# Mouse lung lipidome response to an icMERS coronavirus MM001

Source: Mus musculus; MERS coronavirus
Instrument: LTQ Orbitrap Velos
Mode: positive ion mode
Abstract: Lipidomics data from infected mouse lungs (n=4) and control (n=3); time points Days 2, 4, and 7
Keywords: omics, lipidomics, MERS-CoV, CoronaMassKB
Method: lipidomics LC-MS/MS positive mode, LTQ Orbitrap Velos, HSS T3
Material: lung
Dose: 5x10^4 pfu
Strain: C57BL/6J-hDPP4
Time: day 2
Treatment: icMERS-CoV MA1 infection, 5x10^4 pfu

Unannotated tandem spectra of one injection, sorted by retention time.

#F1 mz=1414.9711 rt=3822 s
(631.574 22)
(655.443 21)
(722.817 21)
(760.564 18)
(768.806 16)
(791.758 17)
(806.963 41)
(815.460 51)
(816.860 40)
(823.892 30)
(832.557 16)
(854.789 36)
(878.069 27)
(894.003 28)
(921.858 28)
(962.928 26)
(1008.545 22)
(1162.106 35)
(1355.131 39)
(1378.602 17)
(1396.199 38)
(1397.439 100)

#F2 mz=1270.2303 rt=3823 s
(337.387 15)
(592.640 20)
(617.559 24)
(642.622 21)
(661.882 25)
(709.728 26)
(720.715 16)
(815.778 42)
(909.669 22)
(1014.899 21)
(1071.135 16)
(1074.297 17)
(1087.241 20)
(1124.903 13)
(1201.080 15)
(1226.833 27)
(1227.506 19)
(1234.141 20)
(1238.222 14)
(1242.432 15)
(1243.310 17)
(1252.171 100)

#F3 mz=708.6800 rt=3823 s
(184.134 4)
(407.431 17)
(408.461 40)
(409.424 47)
(410.444 31)
(411.475 26)
(601.607 5)
(602.698 22)
(603.695 100)
(650.824 3)
(663.598 9)
(673.727 15)
(690.764 6)
(691.772 93)

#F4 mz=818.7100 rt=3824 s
(125.000 4)
(184.074 100)
(185.077 30)
(186.078 21)
(187.082 2)

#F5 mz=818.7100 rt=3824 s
(184.104 100)
(185.106 47)
(186.095 23)
(187.028 4)
(633.806 3)
(800.859 32)

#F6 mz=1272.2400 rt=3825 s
(482.551 19)
(516.941 29)
(523.644 29)
(579.682 24)
(644.764 39)
(647.619 19)
(648.446 31)
(665.757 16)
(672.613 25)
(689.506 46)
(733.750 17)
(831.953 18)
(853.086 28)
(863.610 19)
(864.984 32)
(959.826 17)
(1018.120 26)
(1076.058 29)
(1222.837 21)
(1254.094 100)
(1254.962 36)
(1263.705 19)

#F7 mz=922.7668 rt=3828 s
(491.512 32)
(493.518 17)
(505.531 38)
(531.540 40)
(577.647 100)
(579.632 12)
(589.618 52)
(605.692 23)
(615.620 58)
(623.706 14)
(631.655 32)
(649.721 22)
(747.766 74)
(787.822 12)
(853.984 26)
(869.900 22)
(871.207 11)
(871.905 88)
(887.893 46)
(889.002 13)
(904.836 19)
(905.949 16)

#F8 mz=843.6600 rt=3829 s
(184.112 100)
(185.073 19)
(783.853 3)
(825.940 15)

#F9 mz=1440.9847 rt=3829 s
(706.660 48)
(734.648 52)
(735.957 29)
(814.665 25)
(815.891 100)
(816.904 75)
(820.066 27)
(879.667 48)
(880.820 21)
(882.904 22)
(1002.788 37)
(1024.318 21)
(1055.956 24)
(1156.914 22)
(1166.981 30)
(1272.106 32)
(1300.178 30)
(1382.503 22)
(1405.449 22)
(1409.086 33)
(1422.561 61)
(1423.321 77)

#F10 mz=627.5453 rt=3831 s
(132.138 18)
(341.305 3)
(496.545 100)

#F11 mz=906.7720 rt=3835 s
(467.526 5)
(491.509 8)
(492.499 2)
(493.532 5)
(577.690 15)
(589.717 21)
(615.672 28)
(747.831 12)
(788.849 15)
(853.886 14)
(871.824 100)
(872.505 3)
(888.918 20)
(889.895 4)

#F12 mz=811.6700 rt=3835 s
(184.085 100)
(185.060 9)
(390.358 2)
(391.467 4)
(392.409 25)
(393.363 19)
(419.459 8)
(420.474 15)
(421.500 3)
(474.491 13)
(475.449 16)
(669.803 5)
(670.746 68)
(752.740 15)
(793.901 29)

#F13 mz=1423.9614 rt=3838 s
(573.565 23)
(653.824 16)
(686.660 18)
(690.968 11)
(714.701 9)
(769.416 9)
(792.804 9)
(795.712 11)
(797.619 17)
(813.634 17)
(815.902 16)
(973.837 16)
(989.799 13)
(1016.044 11)
(1172.063 10)
(1184.299 11)
(1256.047 11)
(1283.146 14)
(1390.374 14)
(1392.672 9)
(1394.065 11)
(1406.271 100)

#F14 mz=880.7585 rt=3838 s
(184.024 10)
(467.422 16)
(507.436 3)
(551.589 25)
(561.538 3)
(589.556 66)
(607.435 2)
(617.524 3)
(721.710 26)
(739.725 11)
(762.760 35)
(763.749 2)
(827.904 5)
(844.419 3)
(845.764 100)
(846.460 3)
(862.834 33)
(863.704 9)

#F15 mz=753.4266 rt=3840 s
(340.105 28)
(341.168 7)
(363.318 2)
(364.437 9)
(365.424 7)
(379.434 48)
(381.390 4)
(390.435 4)
(392.398 9)
(453.526 38)
(481.537 36)
(579.608 21)
(613.792 20)
(695.635 4)
(696.789 3)
(697.685 7)
(698.620 3)
(735.260 3)
(736.361 22)
(737.457 100)
(738.228 2)

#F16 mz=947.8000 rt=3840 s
(493.454 9)
(577.769 11)
(578.699 15)
(603.695 23)
(604.690 21)
(615.746 29)
(629.621 15)
(630.745 18)
(647.730 11)
(648.666 22)
(655.701 7)
(816.038 13)
(816.864 83)
(830.978 11)
(884.935 11)
(889.881 9)
(894.871 19)
(912.842 100)
(914.917 9)
(915.905 8)
(929.986 24)
(931.040 64)

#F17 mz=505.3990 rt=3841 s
(123.148 5)
(127.150 3)
(151.151 5)
(165.186 4)
(183.120 3)
(193.137 6)
(335.366 5)
(337.301 5)
(341.297 21)
(351.372 6)
(377.400 6)
(389.314 4)
(417.275 6)
(431.379 5)
(445.261 4)
(447.272 5)
(449.728 4)
(455.504 11)
(463.546 3)
(487.557 100)
(488.542 10)
(497.472 3)

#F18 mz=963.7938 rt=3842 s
(496.770 15)
(577.629 24)
(578.629 68)
(580.562 16)
(594.817 16)
(603.689 20)
(604.695 17)
(606.690 15)
(662.709 12)
(680.696 13)
(681.629 14)
(685.614 17)
(814.715 16)
(828.916 23)
(903.775 32)
(904.862 20)
(905.917 24)
(911.002 26)
(928.919 46)
(945.112 28)
(945.996 100)
(946.984 28)

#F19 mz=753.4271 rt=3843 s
(340.078 22)
(379.415 100)
(734.826 3)
(736.352 48)

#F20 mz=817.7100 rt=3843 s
(184.060 100)
(185.061 29)
(186.039 10)
(799.799 32)

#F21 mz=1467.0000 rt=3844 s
(523.230 4)
(555.289 15)
(624.451 14)
(679.782 32)
(732.895 29)
(733.679 35)
(734.836 100)
(817.992 22)
(833.640 30)
(835.752 20)
(852.946 16)
(916.872 42)
(1015.319 11)
(1018.847 7)
(1147.047 20)
(1376.890 39)
(1379.300 9)
(1411.429 9)
(1448.131 16)
(1449.152 12)

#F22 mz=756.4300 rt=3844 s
(184.119 4)
(340.044 8)
(342.089 16)
(343.098 4)
(364.446 15)
(380.450 100)
(390.379 10)
(392.458 12)
(409.423 6)
(420.457 6)
(453.553 4)
(482.398 4)
(573.677 13)
(579.990 6)
(581.735 7)
(615.737 11)
(624.889 7)
(625.906 5)
(697.605 70)
(738.059 11)
(738.931 27)
(739.563 73)

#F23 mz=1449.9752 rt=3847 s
(599.700 84)
(601.811 14)
(602.695 13)
(821.703 13)
(823.871 13)
(839.674 16)
(848.600 20)
(849.573 19)
(850.536 19)
(851.738 15)
(873.810 14)
(876.739 30)
(877.745 14)
(1009.830 13)
(1015.816 38)
(1034.024 18)
(1169.881 36)
(1188.055 20)
(1308.060 18)
(1431.543 39)
(1432.281 100)
(1440.783 17)

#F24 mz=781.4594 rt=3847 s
(389.372 23)
(390.381 19)
(392.328 58)
(393.359 43)
(420.381 19)
(421.402 22)
(479.452 96)
(480.473 93)
(481.464 100)
(482.455 96)
(507.486 9)
(508.465 10)
(605.635 41)
(606.675 57)
(640.678 36)
(656.715 34)
(657.798 9)
(721.572 9)
(722.680 17)
(762.721 10)
(763.735 48)
(764.751 20)

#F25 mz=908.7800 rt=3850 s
(491.503 4)
(492.479 8)
(493.510 8)
(494.468 5)
(577.573 6)
(578.622 15)
(579.721 9)
(589.602 9)
(590.592 17)
(591.608 13)
(615.604 7)
(616.604 19)
(617.596 24)
(748.814 11)
(749.718 16)
(789.822 17)
(790.800 29)
(855.879 10)
(873.033 14)
(873.888 100)
(889.929 11)
(890.902 35)

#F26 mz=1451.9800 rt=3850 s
(600.792 35)
(772.514 28)
(781.775 27)
(823.884 21)
(825.643 19)
(830.543 33)
(841.231 25)
(869.774 19)
(1017.086 36)
(1017.873 64)
(1029.010 29)
(1152.976 19)
(1170.229 20)
(1171.124 20)
(1185.921 21)
(1218.224 25)
(1244.228 18)
(1312.382 18)
(1391.500 19)
(1423.808 19)
(1433.608 94)
(1434.380 100)

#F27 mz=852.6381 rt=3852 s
(95.086 3)
(119.086 2)
(125.000 3)
(184.074 100)
(203.179 3)
(425.400 18)
(711.629 18)

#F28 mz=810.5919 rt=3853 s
(184.050 100)
(184.898 3)
(390.329 5)
(391.360 6)
(392.340 36)
(419.409 16)
(420.406 25)
(421.498 4)
(474.446 17)
(508.503 6)
(509.486 8)
(510.448 6)
(511.455 6)
(607.727 5)
(627.603 3)
(629.791 8)
(630.876 5)
(669.715 69)
(750.740 5)
(751.676 20)
(792.772 16)
(793.795 3)

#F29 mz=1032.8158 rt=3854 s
(398.396 14)
(403.402 14)
(406.385 17)
(420.337 12)
(448.290 17)
(601.397 18)
(605.884 33)
(606.759 12)
(624.892 15)
(625.659 16)
(627.689 24)
(629.641 15)
(631.573 19)
(816.001 13)
(972.836 22)
(974.803 15)
(979.973 46)
(996.808 25)
(998.039 50)
(1001.040 27)
(1015.065 100)
(1015.901 16)

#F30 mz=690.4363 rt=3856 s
(145.066 2)
(197.116 3)
(211.210 4)
(267.207 45)
(434.263 100)
(523.505 39)
(671.773 3)
(672.741 7)
(673.622 8)

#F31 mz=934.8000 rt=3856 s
(491.438 9)
(492.458 8)
(493.479 15)
(494.464 15)
(577.606 10)
(589.664 8)
(603.662 9)
(604.644 18)
(605.634 13)
(615.590 34)
(616.609 43)
(617.609 30)
(774.751 18)
(775.791 19)
(815.861 31)
(816.854 20)
(871.762 13)
(881.883 16)
(898.969 17)
(899.891 100)
(915.964 31)
(916.928 41)

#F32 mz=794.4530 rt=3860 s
(95.086 2)
(109.101 4)
(125.000 4)
(184.073 100)
(252.269 10)
(264.269 94)
(282.280 10)
(368.392 2)

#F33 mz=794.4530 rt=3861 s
(184.110 15)
(264.321 37)
(493.494 21)
(521.533 8)
(577.652 4)
(602.844 3)
(605.747 11)
(614.758 82)
(616.770 13)
(619.750 2)
(632.788 24)
(652.698 2)
(653.710 100)
(735.735 2)
(751.729 5)
(776.815 4)
(777.818 5)

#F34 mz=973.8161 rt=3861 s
(577.704 8)
(578.572 8)
(603.630 9)
(604.639 14)
(605.725 13)
(606.663 14)
(655.640 6)
(656.616 8)
(674.750 10)
(691.730 5)
(837.862 5)
(842.799 19)
(913.005 5)
(913.869 6)
(920.847 27)
(922.766 9)
(938.288 25)
(938.931 78)
(941.978 8)
(955.018 15)
(955.987 36)
(956.903 100)

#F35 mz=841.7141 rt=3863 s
(184.102 100)
(185.023 3)
(547.692 7)
(549.633 2)
(559.548 4)
(561.716 5)
(585.639 3)
(587.601 8)
(603.645 2)
(613.700 9)
(656.724 23)
(700.750 10)
(782.148 3)
(782.885 8)
(823.860 39)

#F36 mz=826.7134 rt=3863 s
(184.065 90)
(185.043 4)
(340.198 3)
(525.693 6)
(553.719 3)
(570.628 6)
(586.657 6)
(632.772 4)
(641.710 6)
(643.748 3)
(646.746 12)
(685.135 3)
(685.767 66)
(765.678 13)
(766.946 5)
(767.721 29)
(768.836 3)
(783.779 5)
(791.830 4)
(797.906 3)
(808.862 100)
(809.867 7)

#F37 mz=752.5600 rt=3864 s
(364.356 83)
(389.412 37)
(390.651 3)
(392.394 100)
(393.280 3)
(453.499 5)
(479.655 2)
(608.072 2)
(611.802 6)
(659.050 3)
(694.133 2)
(734.848 33)
(736.423 6)
(743.802 4)

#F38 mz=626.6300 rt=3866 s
(93.070 2)
(95.086 6)
(109.101 3)
(121.101 3)
(163.148 2)
(266.283 6)
(267.288 9)
(268.291 3)
(284.295 12)
(285.298 15)
(286.301 7)
(302.306 3)
(303.307 4)
(341.361 6)
(342.364 2)
(590.613 6)
(608.625 100)

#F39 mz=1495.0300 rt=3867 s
(599.701 22)
(600.635 19)
(732.762 18)
(734.834 48)
(760.671 56)
(761.672 25)
(762.864 25)
(786.814 11)
(844.033 15)
(851.755 14)
(862.755 12)
(869.459 14)
(877.649 44)
(878.660 47)
(894.745 14)
(895.613 100)
(896.506 58)
(1435.779 43)
(1459.352 14)
(1463.204 16)
(1476.525 36)
(1477.724 33)

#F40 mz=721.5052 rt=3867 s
(184.074 100)
(185.035 9)
(421.420 57)
(422.424 36)
(423.425 48)
(424.465 28)
(579.770 3)
(580.634 7)
(587.661 4)
(588.765 3)
(594.605 9)
(601.659 58)
(602.632 71)
(603.383 3)
(606.469 3)
(661.656 3)
(685.752 5)
(686.712 8)
(702.825 8)
(703.766 52)
(704.720 66)
(705.339 3)

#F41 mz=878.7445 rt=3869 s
(184.045 6)
(549.487 2)
(551.573 4)
(587.541 4)
(597.602 2)
(598.634 2)
(605.611 15)
(737.789 100)
(825.806 3)
(827.945 6)
(843.818 14)
(860.876 6)
(861.839 10)

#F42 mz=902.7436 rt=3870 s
(549.597 4)
(575.581 25)
(577.703 3)
(585.577 4)
(587.680 2)
(603.529 33)
(605.568 14)
(611.567 4)
(613.590 4)
(629.615 21)
(631.587 31)
(761.787 2)
(771.773 7)
(849.911 3)
(867.806 100)
(885.005 14)
(885.850 99)

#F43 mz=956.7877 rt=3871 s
(575.589 10)
(577.625 30)
(601.586 12)
(603.643 7)
(617.589 7)
(627.663 12)
(629.612 7)
(637.554 10)
(639.612 14)
(641.698 10)
(665.606 16)
(799.799 10)
(821.751 15)
(838.822 16)
(839.799 10)
(880.899 11)
(903.969 37)
(921.294 16)
(921.925 100)
(937.910 20)
(938.904 60)
(939.857 17)

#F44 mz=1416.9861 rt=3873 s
(628.888 16)
(640.589 27)
(641.540 23)
(687.706 18)
(724.567 19)
(806.898 23)
(813.703 23)
(840.733 15)
(879.797 30)
(880.755 24)
(882.794 24)
(897.731 14)
(929.074 14)
(1048.068 15)
(1239.743 14)
(1269.431 20)
(1357.308 48)
(1359.067 21)
(1385.249 16)
(1398.341 45)
(1399.397 100)
(1400.356 15)

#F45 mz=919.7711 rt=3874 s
(551.637 33)
(552.707 67)
(577.688 18)
(578.682 29)
(619.615 35)
(620.616 59)
(621.602 11)
(637.676 25)
(645.650 31)
(646.609 70)
(734.871 24)
(788.777 89)
(802.871 31)
(837.913 30)
(860.770 26)
(861.730 13)
(867.006 23)
(884.064 12)
(884.817 78)
(901.028 14)
(901.885 100)
(902.860 87)

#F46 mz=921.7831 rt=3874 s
(551.638 12)
(552.694 21)
(577.645 28)
(578.610 43)
(603.779 12)
(604.619 17)
(621.572 25)
(622.637 40)
(629.606 10)
(630.615 12)
(637.683 13)
(639.779 10)
(647.589 36)
(648.643 49)
(736.837 55)
(790.837 20)
(858.970 11)
(862.600 12)
(868.899 41)
(886.873 100)
(903.943 54)
(904.876 94)

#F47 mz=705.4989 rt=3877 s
(184.073 11)
(327.078 27)
(453.219 70)
(579.360 100)
(705.501 76)

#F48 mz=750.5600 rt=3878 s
(184.011 16)
(185.073 3)
(361.263 15)
(364.289 66)
(365.315 7)
(366.379 3)
(369.389 6)
(386.387 3)
(387.399 26)
(390.283 73)
(451.502 3)
(493.466 3)
(589.710 4)
(609.665 12)
(626.729 10)
(652.724 5)
(705.595 100)
(706.445 3)
(707.588 5)
(731.800 3)
(732.684 33)
(733.857 5)

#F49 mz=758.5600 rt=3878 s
(184.115 100)
(185.103 4)
(281.120 12)
(339.320 2)
(341.152 2)
(364.329 26)
(367.408 12)
(369.410 3)
(390.364 13)
(392.406 55)
(395.459 10)
(420.410 15)
(429.147 6)
(503.062 15)
(547.640 3)
(617.681 14)
(653.723 2)
(698.670 9)
(699.666 8)
(739.882 7)
(740.818 31)
(741.781 10)

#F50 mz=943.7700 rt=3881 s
(547.671 79)
(548.719 77)
(586.695 6)
(643.638 25)
(644.691 14)
(645.791 7)
(794.752 7)
(812.875 10)
(826.830 10)
(881.001 9)
(882.876 15)
(883.841 100)
(884.868 54)
(885.976 47)
(894.874 18)
(907.970 7)
(908.994 25)
(910.925 11)
(912.012 29)
(924.936 23)
(925.916 88)
(926.900 31)

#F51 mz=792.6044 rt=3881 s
(125.000 2)
(184.073 100)
(185.077 17)
(186.077 8)
(264.268 13)
(651.532 11)

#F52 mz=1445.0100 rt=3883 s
(452.315 33)
(738.637 34)
(793.580 26)
(809.671 54)
(821.722 26)
(827.771 27)
(870.068 28)
(870.859 49)
(895.823 24)
(897.540 34)
(898.621 26)
(966.735 26)
(1056.774 27)
(1091.244 40)
(1197.481 24)
(1277.975 30)
(1347.578 28)
(1411.672 35)
(1413.255 24)
(1415.736 45)
(1426.693 100)
(1427.438 74)

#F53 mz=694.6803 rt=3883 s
(395.377 5)
(397.404 20)
(407.486 3)
(409.437 3)
(421.438 12)
(437.346 3)
(438.331 3)
(549.736 3)
(575.591 14)
(579.662 10)
(589.681 4)
(597.743 3)
(603.645 4)
(607.719 3)
(618.794 12)
(636.719 27)
(650.941 3)
(658.898 5)
(659.696 6)
(675.764 5)
(676.798 100)
(677.725 51)

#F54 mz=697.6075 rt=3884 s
(313.662 5)
(340.157 12)
(551.813 5)
(552.711 17)
(566.752 49)
(573.612 36)
(577.668 9)
(578.739 6)
(580.949 16)
(585.652 8)
(599.649 100)
(600.603 11)
(610.777 6)
(614.770 8)
(624.950 5)
(638.886 10)
(639.965 15)
(641.615 74)
(661.780 5)
(678.868 11)
(679.797 74)
(680.585 62)

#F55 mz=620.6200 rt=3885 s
(590.773 14)
(601.860 7)
(602.795 100)

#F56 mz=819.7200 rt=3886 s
(184.051 100)
(185.048 26)
(186.048 9)
(801.851 16)

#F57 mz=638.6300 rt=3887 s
(110.121 4)
(130.840 4)
(140.843 5)
(245.990 5)
(264.265 6)
(265.268 5)
(283.263 100)
(300.326 9)
(311.294 100)
(337.175 5)
(369.667 5)
(382.316 7)
(384.149 5)
(456.323 7)
(480.374 5)
(587.518 6)
(613.610 5)
(618.758 5)
(620.625 12)

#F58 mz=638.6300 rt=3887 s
(283.297 14)
(300.349 4)
(311.388 14)
(337.362 5)
(339.409 7)
(341.382 8)
(364.416 4)
(381.421 3)
(579.455 3)
(580.556 8)
(603.060 3)
(603.715 15)
(620.699 100)
(621.693 27)

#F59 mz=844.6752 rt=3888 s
(184.021 100)
(185.035 15)
(589.518 5)
(660.756 12)
(786.130 3)
(827.700 6)
(828.706 5)

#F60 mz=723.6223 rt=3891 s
(184.091 7)
(309.194 7)
(505.479 6)
(592.844 10)
(593.661 8)
(599.778 15)
(604.574 6)
(618.720 7)
(625.611 54)
(626.526 11)
(636.791 11)
(663.743 13)
(665.737 9)
(667.761 25)
(678.829 6)
(681.745 8)
(688.075 9)
(688.786 7)
(705.018 15)
(705.793 40)
(706.631 100)
(707.465 10)

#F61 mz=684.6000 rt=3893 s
(383.424 15)
(384.399 31)
(385.413 23)
(409.452 21)
(410.419 56)
(411.401 51)
(429.189 8)
(577.668 6)
(578.658 25)
(579.649 100)
(620.776 3)
(666.815 5)
(667.737 20)

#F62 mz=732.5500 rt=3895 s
(184.086 100)
(287.285 2)
(364.331 10)
(365.343 2)
(369.442 2)
(392.431 5)
(393.419 3)
(411.460 9)
(420.409 3)
(591.719 11)
(599.632 2)
(713.821 8)
(714.812 11)
(715.749 9)

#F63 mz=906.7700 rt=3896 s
(467.496 27)
(493.484 32)
(507.506 20)
(533.513 28)
(535.526 3)
(577.631 39)
(589.601 14)
(605.665 5)
(606.600 6)
(607.589 8)
(615.578 29)
(632.615 7)
(633.707 10)
(731.647 3)
(747.757 3)
(771.904 6)
(789.801 5)
(853.875 24)
(871.220 6)
(871.893 100)
(889.054 7)
(889.901 14)
